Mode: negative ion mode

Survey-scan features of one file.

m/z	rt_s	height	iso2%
161.046	148	5.7e1	-
101.025	148	4.3e1	-
303.071	148	2.9e2	-
309.115	150	7.2e2	-
310.125	150	1.3e2	-
408.042	151	5.2e1	-
363.041	151	4.5e1	-
432.003	152	8.5e1	-
374.051	153	7.7e1	-
164.071	154	1.3e2	-
338.091	154	9.2e1	-
147.044	154	6.6e1	-
479.041	155	2.5e2	-
406.029	155	4.6e2	21
463.047	155	2.5e2	-
477.025	155	2.2e2	-
422.023	156	6.8e1	-
708.191	160	7.6e1	-
374.057	161	3.8e2	-
833.294	162	5.8e1	-
218.101	163	6.4e1	-
138.056	166	4.2e1	-
504.086	168	1.0e2	-
479.085	172	1.1e3	-
480.083	172	1.0e3	10
577.005	172	1.9e2	-
414.088	172	1.1e2	-
372.041	172	6.1e1	-
353.099	173	1.2e2	-
385.116	175	4.1e1	-
435.141	176	5.3e1	-
708.190	176	4.2e1	-
388.057	178	4.1e2	-
727.193	178	2.3e2	-
484.981	178	9.1e1	-
386.046	179	2.2e3	-
387.060	179	4.8e2	-
1153.409	180	6.1e1	-
137.008	183	4.8e1	-
420.042	187	1.4e3	-
390.135	187	8.2e1	-
422.045	188	3.4e2	-
421.051	188	3.2e2	-
306.079	188	1.2e2	-
518.962	188	4.8e1	-
436.040	188	5.2e2	13
508.098	189	4.8e2	-
510.094	189	7.9e1	-
323.128	190	1.1e3	-
324.137	190	2.1e2	-
377.057	190	6.8e1	-
654.161	190	5.8e1	-
1473.509	192	4.5e1	-
285.061	193	2.8e2	-
371.100	193	1.4e2	-
137.014	193	6.1e1	-
514.154	196	7.5e1	-
267.088	196	5.4e1	-
343.067	198	1.2e2	-
551.176	198	6.6e1	-
654.158	200	5.0e1	-
591.021	202	4.0e2	-
562.069	202	4.8e1	-
985.214	203	8.6e2	39
1038.127	203	4.4e2	45
1007.199	203	1.3e2	-
1531.244	203	1.2e2	-
642.988	203	7.2e1	-
593.026	203	7.0e1	-
563.037	203	5.8e1	-
1023.167	203	5.8e1	-
1010.208	203	5.4e1	-
493.086	203	4.3e3	-
494.095	203	4.0e3	-
492.769	203	1.3e3	-
428.102	203	7.4e2	-
492.625	203	5.2e2	-
572.062	203	2.8e2	-
1030.270	203	6.7e1	-
574.062	203	6.1e1	-
545.015	203	4.7e1	-
449.048	204	9.5e2	26
940.164	204	4.0e2	-
993.073	204	2.0e2	-
290.983	204	6.3e1	-
1489.193	204	6.3e1	-
448.053	204	1.6e3	-
388.072	204	3.9e2	-
815.154	204	8.8e1	-
895.119	204	8.7e1	-
624.150	204	5.0e1	-
481.053	204	4.5e1	-
390.077	204	4.2e1	-
479.044	205	1.8e2	-
545.971	205	1.3e2	-
948.031	205	8.0e1	-
463.046	205	7.2e1	-
417.101	206	3.2e2	-
224.068	206	7.5e1	-
137.013	206	6.4e1	-
223.058	207	4.8e2	-
385.115	207	2.0e2	-
389.080	211	5.8e1	-
390.071	212	4.7e1	-
624.146	213	1.7e2	-
446.115	213	8.5e1	-
626.152	213	4.4e1	-
755.204	214	1.4e2	-
609.148	216	1.4e2	-
508.099	222	3.7e2	16
408.090	222	5.1e1	-
351.121	223	5.7e1	-
838.133	224	1.8e2	-
792.124	224	7.1e1	-
739.205	225	3.9e3	9
839.132	225	1.6e2	-
1133.302	225	6.6e1	-
444.003	226	9.6e1	-
400.075	227	4.9e1	-
434.060	228	7.5e2	17
450.058	228	4.3e2	-
583.199	228	4.4e1	-
422.058	229	4.9e2	-
205.044	230	1.3e3	-
223.057	230	1.2e3	-
530.035	230	4.4e2	-
531.039	230	2.6e2	-
501.087	230	1.0e2	-
860.128	230	6.5e1	-
396.175	230	6.0e1	-
793.216	230	4.9e1	-
739.196	230	4.8e1	-
386.112	230	1.8e3	-
824.144	230	8.3e2	-
247.060	230	6.6e2	-
1210.270	230	5.3e2	39
771.231	230	5.0e2	-
871.160	230	4.4e2	41
387.123	230	3.8e2	-
206.055	230	2.9e2	-
164.047	230	2.4e2	-
224.066	230	2.0e2	-
769.218	230	1.8e2	-
295.083	230	1.3e2	-
1596.397	230	1.3e2	-
795.197	230	1.1e2	-
607.163	230	1.1e2	-
221.081	230	9.5e1	-
870.159	230	8.9e1	-
421.091	230	8.8e1	-
813.201	230	6.3e1	-
1158.359	230	6.3e1	-
367.101	230	6.2e1	-
116.928	230	6.1e1	-
773.243	230	6.0e1	-
277.069	230	4.2e1	-
190.025	231	3.9e2	-
265.072	231	2.7e2	-
551.176	231	1.7e2	-
501.083	231	1.0e2	-
473.090	231	9.1e1	-
427.100	231	8.6e1	-
179.070	231	7.9e1	-
770.230	231	6.5e1	-
875.161	231	6.4e1	-
526.041	231	5.9e1	-
485.037	231	6.0e1	-
862.130	231	5.5e1	-
593.149	233	5.0e2	-
233.072	234	7.5e1	-
478.055	235	2.1e3	-
479.059	235	1.6e3	-
575.981	235	2.5e2	-
480.069	235	2.5e2	-
875.174	235	1.9e2	19
955.132	235	1.9e2	34
1008.045	235	1.6e2	-
511.055	235	8.4e1	-
1010.036	235	5.6e1	-
953.118	235	4.5e1	-
481.059	236	3.6e2	15
873.164	236	3.1e2	-
493.059	236	2.5e2	-
525.051	236	7.9e1	-
862.179	236	5.2e1	-
891.179	236	5.0e1	-
506.118	236	7.4e2	19
509.058	236	2.9e2	-
551.168	237	5.3e1	-
522.118	238	5.0e1	-
785.205	238	7.8e1	-
474.004	238	6.0e1	-
739.211	238	4.8e1	-
535.988	238	4.5e1	-
385.102	239	2.2e3	-
205.049	239	6.2e2	-
386.116	239	6.1e2	-
223.059	239	5.2e2	-
609.144	239	4.5e2	-
824.146	239	3.4e2	22
484.030	239	2.7e2	-
577.159	239	1.6e2	-
265.072	239	7.9e1	-
325.096	239	6.2e1	-
771.243	239	5.8e1	-
769.220	239	4.9e1	-
248.068	239	4.2e1	-
247.061	239	2.2e2	-
190.026	239	1.2e2	-
224.066	239	8.1e1	-
352.104	242	6.5e1	-
389.129	242	5.9e1	-
137.007	243	4.7e1	-
490.135	245	3.1e2	-
755.204	246	5.0e1	-
137.010	247	4.6e1	-
593.151	249	4.8e2	11
460.131	250	1.1e2	-
352.106	251	1.1e2	-
755.204	251	9.3e1	-
513.207	252	1.3e2	-
593.139	256	5.4e3	-
594.153	256	1.9e3	-
692.071	256	2.4e2	-
1187.313	256	2.3e2	-
693.074	256	2.2e2	30
646.064	256	1.6e2	-
647.069	256	1.3e2	-
402.088	256	2.6e2	-
322.094	256	2.2e2	-
915.279	257	1.3e2	-
968.192	257	7.8e1	-
420.035	257	1.1e2	-
623.158	260	6.8e1	-
753.220	262	9.5e1	-
385.187	263	1.3e2	-
530.108	263	7.6e1	-
563.139	263	5.2e1	-
402.091	264	1.8e2	-
137.010	266	4.4e1	-
739.208	266	1.2e2	-
423.188	270	2.4e2	-
381.175	270	9.3e1	-
480.062	271	1.1e3	16
446.043	271	8.2e2	-
478.063	271	8.2e2	-
479.060	271	5.5e2	-
575.978	271	1.3e2	-
547.994	271	4.8e1	-
477.052	271	3.1e3	-
448.070	271	1.4e3	18
447.051	271	5.8e2	-
509.053	271	1.0e2	-
464.072	272	4.7e2	20
510.056	273	7.0e1	-
431.191	274	7.3e2	6
530.109	274	2.9e2	-
485.114	274	9.3e1	-
932.259	276	9.7e1	-
578.156	277	3.1e3	5
1155.322	277	6.3e2	23
677.082	277	4.1e2	23
640.153	277	1.1e2	-
603.611	277	9.8e1	-
630.064	277	8.9e1	-
116.928	277	6.7e1	-
695.101	277	4.8e1	-
676.075	277	4.7e2	-
675.112	277	9.7e1	-
431.101	277	8.5e1	-
1208.241	277	8.1e1	42
613.131	277	5.5e1	-
635.272	278	9.3e1	-
651.259	279	7.0e1	-
633.272	279	5.6e1	-
385.115	279	9.6e1	-
329.143	281	6.3e1	-
521.208	282	9.7e1	-
341.124	288	8.8e1	-
463.143	288	8.1e1	-
785.196	289	1.1e2	-
511.111	291	2.3e2	-
512.107	291	5.6e1	-
479.123	292	1.2e2	-
510.191	293	1.5e2	-
455.036	293	5.6e1	-
223.046	294	1.9e3	-
339.073	294	4.5e2	-
703.108	294	3.8e2	-
438.995	294	3.0e2	15
735.070	294	1.9e2	-
701.123	294	1.7e2	-
456.001	294	1.2e2	-
401.128	294	7.3e1	-
463.936	294	5.2e1	-
163.038	294	5.0e1	-
732.060	294	1.4e3	-
164.044	294	5.9e2	-
224.064	294	5.2e2	-
208.036	294	2.6e2	-
179.070	294	2.4e2	-
115.003	294	1.6e2	-
165.052	294	9.1e1	-
737.066	294	6.4e1	-
1071.141	294	4.5e1	-
677.133	295	1.1e3	18
483.995	295	2.8e2	-
730.054	295	2.5e2	-
731.058	295	2.2e2	-
149.023	295	1.1e2	-
517.136	295	9.2e1	-
445.112	295	5.2e1	-
768.036	295	4.9e1	-
427.102	295	2.5e2	-
421.993	295	7.4e1	-
561.125	295	5.1e1	-
239.061	295	4.7e1	-
395.001	296	6.9e1	-
577.156	297	9.2e1	-
945.268	298	3.8e2	15
1285.344	298	5.2e1	-
223.056	299	7.9e2	-
133.013	299	3.2e2	-
494.080	301	8.6e1	-
357.134	303	1.2e2	-
416.107	307	7.9e1	-
799.211	309	2.8e2	-
137.009	309	4.6e1	-
450.091	311	4.8e1	-
500.153	316	4.7e1	-
561.011	317	1.2e2	-
789.229	317	9.9e1	-
462.079	317	3.3e3	-
463.095	317	8.5e2	-
464.088	317	7.5e2	-
576.997	317	4.4e1	-
478.085	318	1.1e3	20
623.164	318	8.0e1	-
500.158	325	6.6e1	-
417.155	325	5.8e1	-
591.170	326	6.0e2	-
593.178	326	5.2e1	-
137.009	327	4.5e1	-
492.104	343	1.2e2	-
508.099	343	1.7e2	-
736.092	345	1.0e2	11
591.169	345	9.3e2	8
367.110	345	4.6e1	-
464.109	351	9.8e1	-
479.113	359	3.4e2	-
1006.143	359	1.5e2	42
573.276	359	6.5e1	-
476.077	360	4.7e3	-
478.101	360	2.2e3	-
477.098	360	2.1e3	-
575.025	360	3.3e2	-
480.106	360	1.7e2	-
556.062	360	9.5e1	-
577.025	360	7.4e1	-
975.205	360	6.5e1	-
1009.156	360	5.6e1	-
493.106	360	3.0e2	-
953.225	360	1.4e2	37
546.077	360	5.3e1	-
547.037	361	7.6e1	-
578.025	361	5.2e1	-
591.022	362	6.3e1	-
492.100	362	1.4e3	-
494.104	363	2.6e2	-
591.172	365	1.1e2	-
137.009	370	4.2e1	-
640.113	382	5.3e1	-
624.207	388	4.5e1	-
623.196	390	1.4e2	-
137.009	399	4.5e1	-
645.257	401	1.1e2	-
601.270	401	7.0e1	-
506.114	401	4.3e1	-
444.138	408	6.4e1	-
137.008	409	4.5e1	-
479.250	411	8.4e1	-
137.008	456	4.2e1	-
137.008	481	4.4e1	-
530.088	538	1.8e2	-
115.918	578	4.9e1	-
125.876	578	4.3e1	-
115.921	594	5.1e1	-
115.920	606	4.9e1	-
115.921	638	6.4e1	-
265.151	680	4.9e1	-
265.145	683	4.2e1	-
265.149	691	4.8e1	-
265.152	693	4.6e1	-
100.932	756	4.7e1	-
311.170	758	4.6e1	-
485.286	764	4.7e1	-
485.281	771	5.0e1	-
134.896	778	4.5e1	-
100.930	779	4.1e1	-
485.285	783	6.7e1	-
